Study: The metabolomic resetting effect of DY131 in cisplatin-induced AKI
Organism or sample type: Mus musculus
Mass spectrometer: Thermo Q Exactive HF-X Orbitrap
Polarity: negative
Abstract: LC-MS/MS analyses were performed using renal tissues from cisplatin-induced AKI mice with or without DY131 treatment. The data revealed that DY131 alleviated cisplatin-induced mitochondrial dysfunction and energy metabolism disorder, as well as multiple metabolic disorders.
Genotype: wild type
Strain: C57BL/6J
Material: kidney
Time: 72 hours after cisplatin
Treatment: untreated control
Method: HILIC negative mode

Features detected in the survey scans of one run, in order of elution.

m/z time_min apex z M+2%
158.081 4.12 3.6e4 - -
131.034 4.14 6.2e4 - -
226.996 4.14 4.8e4 - -
159.029 4.14 3.5e4 - -
167.034 4.14 2.5e4 - -
188.092 4.15 1.4e5 - -
233.154 4.15 2.5e4 - -
197.042 4.17 1.2e5 - -
146.023 4.17 4.7e4 - -
284.125 4.17 2.3e4 - -
170.023 4.17 2.3e4 - -
249.078 4.18 3.6e4 - -
923.505 4.18 3.4e4 - -
308.078 4.20 1.0e5 - -
133.015 4.20 8.7e4 - -
461.249 4.20 6.4e4 - -
451.089 4.20 5.4e4 - -
297.243 4.20 1.9e4 - -
92.024 4.21 4.2e4 - -
211.108 4.21 3.7e4 - -
301.157 4.21 3.1e4 - -
244.026 4.21 1.4e4 - -
296.073 4.23 1.9e5 - -
143.045 4.23 7.7e4 - -
269.054 4.23 5.7e4 - -
233.077 4.23 5.3e4 - -
73.028 4.23 5.1e4 - -
469.099 4.23 4.1e4 - -
156.065 4.23 3.4e4 - -
239.077 4.23 2.5e4 - -
204.052 4.24 6.9e4 - -
113.023 4.24 6.5e4 - -
229.144 4.24 6.0e4 - -
254.015 4.24 5.7e4 - -
176.987 4.24 4.0e4 - -
199.071 4.24 3.7e4 - -
260.088 4.24 3.4e4 - -
164.034 4.24 2.3e4 - -
284.267 4.24 2.0e4 - -
125.034 4.26 3.6e4 - -
